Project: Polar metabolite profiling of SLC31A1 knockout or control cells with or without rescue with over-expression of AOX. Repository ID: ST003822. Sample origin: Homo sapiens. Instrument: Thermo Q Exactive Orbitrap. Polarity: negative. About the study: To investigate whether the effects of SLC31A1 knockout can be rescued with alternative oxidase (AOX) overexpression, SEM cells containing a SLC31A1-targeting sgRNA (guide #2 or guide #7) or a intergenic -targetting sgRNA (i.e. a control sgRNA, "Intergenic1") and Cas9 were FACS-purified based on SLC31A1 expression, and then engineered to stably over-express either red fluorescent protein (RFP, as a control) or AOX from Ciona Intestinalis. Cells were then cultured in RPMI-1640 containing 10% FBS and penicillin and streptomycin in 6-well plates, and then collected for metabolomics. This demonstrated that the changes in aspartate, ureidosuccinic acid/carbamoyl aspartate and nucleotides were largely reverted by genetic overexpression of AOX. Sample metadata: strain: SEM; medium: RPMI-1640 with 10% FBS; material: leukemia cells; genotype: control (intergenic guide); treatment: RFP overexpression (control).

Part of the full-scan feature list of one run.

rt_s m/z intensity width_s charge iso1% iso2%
216 291.957 1.9e6 40 - - -
217 122.991 4.4e7 9 - - -
217 258.090 4.3e6 18 - - -
219 257.995 1.2e7 25 - - -
219 174.002 2.1e6 18 - - -
220 257.871 4.9e6 7 - - -
220 394.758 2.8e6 3 - - -
220 258.097 2.7e6 5 - - -
222 123.994 3.0e6 24 - - -
222 197.481 2.0e6 21 - - -
223 123.999 6.5e6 22 - - -
223 306.971 2.2e6 12 - - -
223 395.182 1.9e6 6 - - -
225 106.996 4.1e6 13 - - -
225 307.004 2.2e6 9 - - -
225 138.968 2.0e6 40 - - -
226 110.991 2.8e7 16 - - -
226 139.023 2.8e6 7 - - -
226 212.018 2.2e6 13 - - -
226 138.992 2.1e6 10 - - -
226 189.992 1.9e6 25 - - -
228 258.090 4.7e6 6 - - -
228 395.171 3.0e6 4 - - -
228 261.974 2.7e6 6 - - -
229 151.981 6.7e6 31 - - -
229 94.996 4.4e6 30 - - -
229 154.996 2.6e6 25 - - -
230 153.993 9.6e6 6 - - -
230 306.967 3.4e6 27 - - -
230 234.970 2.2e6 12 - - -
230 149.998 1.8e6 15 - - -
232 262.984 1.9e6 4 - - -
232 258.094 5.4e6 3 - - -
232 106.996 4.4e6 7 - - -
232 395.179 3.2e6 3 - - -
233 257.937 2.5e6 15 - - -
235 123.994 4.2e6 27 - - -
235 175.486 3.0e6 10 - - -
235 306.971 2.9e6 7 - - -
235 234.985 2.6e6 9 - - -
235 201.002 2.0e6 28 - - -
236 110.991 3.1e7 13 - - -
236 184.023 2.3e6 7 - - -
236 823.917 2.1e6 18 - - -
236 87.996 2.1e6 9 - - -
238 257.954 8.2e6 22 - - -
238 257.995 1.5e7 19 - - -
238 153.993 9.8e6 12 - - -
238 257.866 3.0e6 4 - - -
238 262.988 2.5e6 34 - - -
239 123.999 6.8e6 18 - - -
239 106.996 5.0e6 15 - - -
239 153.988 2.2e6 9 - - -
241 122.991 5.4e7 10 - - -
241 258.000 6.3e6 25 - - -
241 256.974 4.5e6 82 - - -
241 138.981 2.7e6 6 - - -
242 124.994 1.1e7 122 - - -
245 110.991 3.2e7 24 - - -
245 123.986 3.5e6 91 - - -
245 87.996 3.0e6 12 - - -
245 153.988 2.0e6 10 - - -
245 156.001 1.9e6 9 - - -
247 154.996 2.9e6 9 - - -
247 138.968 1.9e6 24 - - -
248 122.991 6.1e7 12 - - -
248 257.996 1.8e7 22 - - -
248 107.991 8.1e6 102 - - -
248 185.969 5.4e6 114 - - -
248 225.997 3.3e6 14 - - -
248 235.978 2.3e6 5 - - -
248 189.979 1.9e6 12 - - -
250 138.020 2.5e7 50 - - -
250 140.982 1.8e7 62 1 8 -
250 153.993 9.2e6 6 - - -
250 138.988 6.2e6 4 - - -
250 257.867 4.0e6 10 - - -
250 197.977 3.8e6 9 - - -
250 138.992 3.0e6 6 - - -
250 188.984 2.6e6 30 - - -
250 200.984 2.1e6 7 - - -
250 168.046 1.9e6 10 - - -
251 351.979 2.2e7 110 - - -
251 94.996 5.1e6 12 - - -
251 232.994 4.1e6 15 - - -
251 395.175 3.6e6 9 - - -
251 154.994 3.0e6 18 - - -
251 108.003 1.8e6 10 - - -
252 306.957 2.1e6 22 - - -
253 242.982 1.8e7 107 - - -
253 274.980 9.2e6 103 - - -
253 258.092 6.9e6 9 - - -
253 175.486 4.0e6 46 - - -
253 262.984 2.8e6 6 - - -
253 112.987 2.0e6 9 - - -
253 176.984 1.8e6 15 - - -
254 258.010 9.6e6 8 - - -
254 257.945 3.5e6 38 - - -
254 350.976 1.4e8 111 - - -
254 106.996 6.0e6 6 - - -
254 111.994 2.7e6 31 - - -
256 153.992 1.0e7 4 - - -
256 201.021 4.1e6 36 - - -
256 184.023 2.7e6 25 - - -
256 129.019 2.2e6 24 - - -
257 196.979 2.9e7 89 - - -
257 134.007 3.8e6 77 - - -
257 175.982 3.1e6 21 - - -
257 205.974 2.4e6 31 - - -
257 198.015 2.2e6 25 - - -
258 258.010 9.5e6 10 - - -
259 151.981 7.4e6 27 - - -
259 168.984 5.4e6 120 - - -
259 197.481 3.5e6 24 - - -
259 258.026 2.3e6 14 - - -
260 257.954 9.9e6 36 - - -
260 245.982 8.6e6 101 - - -
260 87.997 3.5e6 19 - - -
260 212.018 2.6e6 46 - - -
261 394.924 9.2e6 12 - - -
262 174.984 2.6e7 58 - - -
262 138.989 5.1e6 19 - - -
262 106.996 4.9e6 9 - - -
263 257.982 2.9e9 110 1 14 -
263 229.987 3.1e8 110 1 13 -
263 230.982 8.4e6 42 - - -
263 204.979 6.0e6 111 - - -
263 226.009 5.9e6 83 - - -
263 123.994 5.4e6 56 - - -
263 306.967 3.9e6 7 - - -
263 174.002 3.3e6 79 - - -
263 202.987 2.7e6 89 - - -
265 199.010 1.7e7 110 - - -
265 171.015 6.6e6 80 - - -
265 154.996 3.7e6 19 - - -
266 394.760 3.9e6 13 - - -
266 394.881 2.0e6 3 - - -
266 122.991 6.3e7 13 - - -
266 258.087 3.9e6 7 - - -
266 168.046 1.9e6 21 - - -
268 124.987 4.0e6 59 - - -
268 398.956 3.2e6 6 - - -
268 257.865 1.9e6 7 - - -
268 150.002 1.8e6 19 - - -
269 258.977 9.0e6 6 - - -
269 304.978 7.1e6 95 - - -
269 275.973 5.9e6 110 - - -
269 200.013 2.7e6 64 - - -
269 173.007 2.0e6 19 - - -
270 258.010 9.2e6 13 - - -
271 189.979 3.1e6 13 - - -
271 234.970 2.1e6 10 - - -
271 229.016 1.9e6 18 - - -
272 258.018 3.6e6 42 - - -
272 394.993 1.2e7 52 - - -
272 123.999 8.5e6 28 - - -
272 258.000 7.1e6 7 - - -
272 162.002 6.0e6 86 - - -
273 258.004 6.6e6 77 - - -
273 395.036 4.0e6 30 - - -
273 307.015 2.2e6 71 - - -
273 234.985 1.8e6 9 - - -
275 122.991 5.8e7 16 - - -
275 172.023 9.6e6 99 - - -
276 259.978 2.5e8 110 - - -
276 110.991 3.5e7 10 1 7 -
276 153.993 8.7e6 10 - - -
276 212.984 5.6e6 110 - - -
276 178.987 2.0e6 7 - - -
278 257.938 2.5e6 5 - - -
278 394.883 2.3e6 3 - - -
278 275.980 5.6e7 108 - - -
278 273.977 5.6e7 109 - - -
278 303.975 4.6e7 110 - - -
278 232.974 1.8e7 104 - - -
278 205.987 1.2e7 111 - - -
278 175.010 6.2e6 82 - - -
278 257.868 4.7e6 6 - - -
278 395.174 4.2e6 6 - - -
278 164.018 3.7e6 91 - - -
278 189.992 3.2e6 50 - - -
278 394.751 3.1e6 6 - - -
278 215.988 2.6e6 56 - - -
278 234.970 2.0e6 13 - - -
279 309.985 7.2e6 93 - - -
279 258.025 2.1e6 4 - - -
279 213.992 2.6e7 107 - - -
279 153.993 1.1e7 12 - - -
279 277.995 5.1e6 65 - - -
279 139.985 3.9e6 44 - - -
279 198.002 3.7e6 102 - - -
281 261.980 2.2e7 108 - - -
281 257.967 1.7e7 77 - - -
281 135.986 7.9e6 114 - - -
281 201.992 7.7e6 105 - - -
281 257.875 5.4e6 7 - - -
281 201.002 2.7e6 21 - - -
282 306.957 2.4e6 25 - - -
282 110.991 3.5e7 24 - - -
282 231.990 2.5e7 107 - - -
